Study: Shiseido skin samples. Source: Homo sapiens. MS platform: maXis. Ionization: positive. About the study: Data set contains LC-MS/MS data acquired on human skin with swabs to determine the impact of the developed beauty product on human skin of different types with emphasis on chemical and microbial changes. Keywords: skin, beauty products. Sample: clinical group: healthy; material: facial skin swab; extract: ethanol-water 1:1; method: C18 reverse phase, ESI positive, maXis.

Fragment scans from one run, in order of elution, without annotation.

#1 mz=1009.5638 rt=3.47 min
mz_array: [177.1086, 187.0277, 281.1308, 353.2275, 412.0010, 464.3882, 481.2641, 515.5654, 583.5825, 655.3220, 656.3287, 658.2007, 694.3989, 698.2135, 754.4096, 775.2299, 782.7742, 790.0134, 916.0360, 943.9890, 956.7402, 1009.5752]
intensity_array: [40, 38, 33, 39, 34, 59, 44, 51, 35, 59, 38, 30, 33, 37, 44, 36, 50, 43, 54, 31, 44, 999]

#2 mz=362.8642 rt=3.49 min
mz_array: [89.0589, 133.0847, 137.0610, 161.0632, 177.1111, 189.0420, 196.0835, 207.0550, 215.0566, 218.0989, 219.1083, 233.0697, 240.1115, 251.0768, 262.1263, 271.1237, 277.0950, 278.1015, 284.1363, 321.1201, 337.1689, 350.1760]
intensity_array: [338, 652, 168, 315, 332, 192, 237, 214, 138, 327, 212, 999, 416, 456, 285, 152, 616, 167, 272, 307, 165, 139]

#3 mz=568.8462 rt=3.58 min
mz_array: [87.0521, 89.0594, 90.0625, 124.0790, 125.0823, 133.0843, 175.0929, 177.1127, 188.1042, 221.1418, 239.1531, 265.1661, 353.2168, 397.2359, 404.9930, 410.8459, 427.2697, 446.4801, 459.2825, 479.1880, 560.8199, 567.3228]
intensity_array: [198, 993, 136, 132, 140, 811, 126, 999, 173, 268, 172, 144, 236, 244, 112, 144, 114, 109, 112, 106, 130, 346]

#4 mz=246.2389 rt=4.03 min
mz_array: [106.0851, 185.1593, 186.2170, 218.1298, 228.2337, 246.2415]
intensity_array: [198, 55, 16, 86, 45, 999]

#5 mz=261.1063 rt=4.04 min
mz_array: [102.0879, 164.9718, 201.0414, 211.8961, 213.9152, 217.0745, 239.0583, 261.1072]
intensity_array: [30, 41, 34, 64, 26, 42, 36, 999]

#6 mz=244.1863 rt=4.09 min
mz_array: [97.0979, 149.1276, 162.0058, 163.1466, 174.1059, 181.1731, 203.0056, 207.0492, 209.9465, 213.9145, 226.1780, 226.2094, 227.1821]
intensity_array: [52, 52, 53, 69, 52, 56, 79, 73, 33, 70, 999, 47, 195]

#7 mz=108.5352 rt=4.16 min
mz_array: [87.0028, 89.9623, 97.0246]
intensity_array: [999, 397, 548]

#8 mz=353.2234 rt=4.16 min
mz_array: [155.9943, 165.1331, 185.0560, 245.1108, 264.2246, 269.1216, 282.9734, 285.1344, 308.8750, 314.1590, 330.9204, 331.9158, 333.8500, 334.9008, 337.2199, 337.8975]
intensity_array: [769, 452, 587, 999, 634, 531, 349, 491, 658, 642, 610, 238, 365, 603, 190, 452]

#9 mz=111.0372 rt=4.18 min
mz_array: [88.0259, 91.0284, 99.0137, 105.0285, 105.1060]
intensity_array: [609, 478, 999, 54, 73]

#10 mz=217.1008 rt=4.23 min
mz_array: [105.0548, 125.0422, 127.1082, 157.0805, 172.9692, 198.0938, 201.1454, 217.1042]
intensity_array: [132, 111, 49, 84, 91, 99, 158, 999]

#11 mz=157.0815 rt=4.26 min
mz_array: [84.9583, 111.9676, 120.9797, 133.9764, 141.0699, 142.9838]
intensity_array: [290, 372, 358, 541, 233, 999]

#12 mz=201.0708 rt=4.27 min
mz_array: [97.9870, 119.0877, 150.9792, 165.1386, 183.1738, 184.1548, 191.0358, 201.0723]
intensity_array: [97, 117, 85, 90, 96, 130, 125, 999]

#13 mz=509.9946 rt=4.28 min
mz_array: [88.0477, 89.0569, 133.0257, 133.0818, 188.0992, 189.0390, 247.9412, 265.0826, 268.7395, 299.9290, 393.9431, 406.9040, 442.9451, 446.8515, 459.2175, 464.8497, 467.2615, 498.4977, 499.0002, 507.2952, 507.4975, 507.7968]
intensity_array: [176, 242, 157, 159, 150, 257, 160, 160, 156, 150, 144, 162, 144, 150, 173, 147, 159, 206, 195, 999, 630, 315]

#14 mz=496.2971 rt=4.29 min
mz_array: [89.0595, 103.0731, 133.0838, 146.0742, 147.1031, 157.0993, 164.1009, 166.0848, 177.1085, 199.1279, 221.1247, 293.1377, 335.8240, 343.6792, 347.2576, 369.3289, 384.1920, 404.8495, 430.4703, 437.0598, 469.2409, 486.8337]
intensity_array: [999, 809, 588, 295, 566, 293, 295, 300, 814, 295, 326, 250, 303, 308, 243, 270, 263, 268, 283, 270, 511, 268]

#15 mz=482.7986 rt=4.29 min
mz_array: [107.0722, 117.0913, 133.0824, 160.1455, 165.0844, 177.1040, 192.1366, 235.1582, 243.1539, 292.3555, 300.8632, 324.8753, 371.6924, 372.0516, 392.8025, 400.2462, 400.7725, 410.8402, 420.2805, 429.8077, 459.2778, 482.8001]
intensity_array: [556, 999, 633, 585, 650, 550, 420, 491, 745, 520, 414, 420, 520, 455, 567, 550, 633, 396, 396, 532, 455, 987]

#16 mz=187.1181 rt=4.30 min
mz_array: [134.9285, 147.9447, 169.1178, 170.9667, 187.1217]
intensity_array: [123, 145, 93, 96, 999]

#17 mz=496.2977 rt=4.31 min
mz_array: [87.0800, 89.0634, 90.9751, 100.0441, 101.0658, 117.0868, 118.0899, 133.0838, 143.1281, 166.1113, 267.1817, 337.1689, 343.8466, 368.8103, 399.8540, 401.8015, 409.4556, 441.2974, 452.8175, 462.3345, 478.8810, 481.2480]
intensity_array: [379, 573, 375, 451, 493, 329, 379, 999, 384, 451, 367, 443, 493, 400, 367, 333, 400, 405, 413, 413, 573, 421]

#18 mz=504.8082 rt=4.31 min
mz_array: [87.0443, 89.0595, 103.0773, 131.1138, 133.0868, 146.0876, 147.1031, 161.1157, 177.1141, 221.1239, 237.8856, 257.0134, 259.0836, 283.1708, 291.1392, 296.6798, 331.1801, 334.1922, 354.1518, 449.6604, 503.2657, 504.8105]
intensity_array: [493, 700, 999, 579, 922, 398, 457, 398, 827, 439, 380, 479, 407, 425, 484, 448, 466, 375, 502, 420, 506, 452]

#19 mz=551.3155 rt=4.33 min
mz_array: [103.0751, 147.1021, 175.1288, 177.1120, 191.1355, 240.1058, 247.9094, 285.1085, 305.8152, 350.6797, 356.2239, 368.8759, 405.2433, 412.8802, 420.1669, 455.8447, 478.7237, 546.6412, 548.3080, 548.8414, 549.3386, 551.3168]
intensity_array: [93, 45, 42, 84, 70, 44, 54, 43, 57, 50, 41, 47, 40, 48, 51, 40, 41, 43, 88, 153, 149, 999]

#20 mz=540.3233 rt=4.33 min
mz_array: [103.0755, 113.0587, 117.0925, 133.0853, 133.9734, 144.0733, 147.1011, 177.1109, 221.1123, 245.1334, 267.1743, 289.1606, 372.6894, 381.8495, 412.2346, 447.2648, 451.2676, 498.4956, 515.2849, 526.9977, 535.2846, 536.0316]
intensity_array: [999, 131, 274, 440, 147, 155, 641, 274, 158, 159, 136, 164, 150, 146, 151, 181, 182, 274, 184, 151, 147, 143]

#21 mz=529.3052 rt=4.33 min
mz_array: [89.0640, 103.0763, 117.0912, 133.0863, 165.0890, 168.1039, 173.0812, 177.1111, 321.0879, 327.1499, 371.2280, 372.1205, 378.9519, 395.3510, 433.9490, 448.8792, 497.9035, 501.9429, 507.4982, 519.6797, 527.2845, 529.3102]
intensity_array: [433, 825, 289, 566, 286, 283, 286, 471, 286, 277, 336, 342, 274, 307, 380, 262, 295, 286, 524, 310, 283, 999]

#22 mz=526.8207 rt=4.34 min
mz_array: [87.0782, 88.0450, 89.0547, 103.0781, 129.0914, 133.0779, 147.0979, 174.0787, 187.1193, 189.1230, 197.1268, 233.9877, 235.1460, 236.1515, 284.1630, 290.0563, 314.3590, 337.1549, 418.3167, 429.8423, 458.8232, 525.2808]
intensity_array: [704, 776, 862, 999, 740, 747, 697, 704, 704, 733, 762, 669, 582, 798, 712, 618, 697, 697, 762, 546, 539, 978]

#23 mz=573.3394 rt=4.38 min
mz_array: [89.0634, 133.0858, 147.0992, 149.1098, 174.0873, 177.1084, 221.1338, 223.0909, 233.1394, 236.1527, 244.1560, 255.9068, 269.1628, 413.9271, 443.8266, 460.3191, 490.9920, 500.3154, 517.3019, 554.7756, 571.2917, 573.3319]
intensity_array: [297, 421, 472, 321, 262, 286, 697, 294, 273, 267, 270, 265, 248, 265, 270, 248, 240, 294, 235, 311, 311, 999]

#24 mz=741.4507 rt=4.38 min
mz_array: [223.0456, 261.1118, 283.1730, 293.0630, 336.3280, 444.1578, 450.1933, 484.1985, 498.8004, 512.4000, 530.1266, 579.5382, 586.7649, 597.7983, 617.5768, 652.0235, 677.4674, 677.5223, 690.8105, 724.9784, 730.3073, 739.4417]
intensity_array: [515, 546, 726, 552, 515, 614, 508, 540, 558, 682, 577, 999, 558, 552, 664, 800, 521, 515, 589, 546, 527, 533]

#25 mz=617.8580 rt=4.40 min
mz_array: [103.0753, 133.0847, 152.1115, 155.0966, 161.1183, 165.1126, 207.0517, 244.1556, 279.1796, 290.0182, 317.1494, 323.3117, 381.2493, 424.8130, 464.4420, 502.6677, 506.4739, 512.3859, 614.3803, 614.8812, 615.3809, 617.8608]
intensity_array: [542, 240, 145, 199, 232, 138, 167, 200, 200, 187, 146, 153, 155, 176, 188, 159, 237, 160, 167, 279, 314, 999]

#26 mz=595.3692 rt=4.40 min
mz_array: [87.0460, 89.0586, 103.0789, 147.1024, 177.1102, 191.1269, 221.1279, 249.1442, 261.1801, 303.1190, 337.1104, 344.8427, 394.8646, 407.7218, 431.7628, 517.4388, 527.0363, 529.3088, 567.7961, 592.8782, 593.2986, 593.3585]
intensity_array: [750, 462, 999, 502, 802, 491, 525, 445, 485, 497, 525, 710, 722, 520, 468, 693, 474, 537, 537, 445, 693, 525]

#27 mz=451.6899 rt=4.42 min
mz_array: [103.0745, 133.0873, 189.1627, 214.9820, 218.1564, 232.9951, 241.0003, 251.0051, 275.0066, 293.0227, 307.0016, 311.0257, 329.0152, 349.0072, 367.0177, 389.3303, 409.0291, 431.1813, 431.6830, 440.1861, 440.6882, 441.1873]
intensity_array: [247, 229, 161, 215, 148, 443, 137, 142, 217, 221, 152, 178, 129, 264, 419, 182, 297, 353, 263, 999, 807, 242]

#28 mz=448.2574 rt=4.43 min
mz_array: [87.0420, 103.0758, 105.0799, 117.0906, 147.1015, 167.0929, 182.1012, 276.8492, 293.0181, 305.1593, 306.1762, 347.1646, 352.9082, 357.7575, 361.1694, 393.2549, 409.8641, 432.3078, 440.1790, 444.4443, 446.2606, 448.2619]
intensity_array: [147, 276, 167, 319, 391, 137, 162, 187, 149, 139, 182, 144, 147, 154, 147, 159, 187, 194, 204, 164, 202, 999]

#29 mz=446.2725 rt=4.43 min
mz_array: [103.0745, 117.0893, 147.0900, 151.0844, 157.0717, 166.0745, 177.1096, 209.0487, 224.1239, 230.1380, 234.1163, 240.9344, 244.1511, 251.0100, 303.8301, 311.1852, 340.9059, 362.8749, 364.0051, 398.3539, 423.1973, 444.1927]
intensity_array: [871, 490, 422, 437, 328, 396, 999, 445, 468, 513, 407, 350, 501, 358, 422, 324, 535, 415, 350, 377, 324, 362]

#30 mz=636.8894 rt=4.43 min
mz_array: [103.0758, 134.0914, 147.0983, 187.0264, 205.1543, 238.1771, 254.1481, 261.1477, 285.0161, 297.1902, 319.1798, 331.8439, 373.2076, 395.2241, 396.2724, 419.2290, 432.8801, 459.8550, 556.2076, 559.4388, 563.0451, 636.8912]
intensity_array: [999, 462, 382, 405, 400, 382, 457, 768, 452, 462, 438, 443, 363, 368, 410, 358, 476, 363, 372, 386, 509, 565]
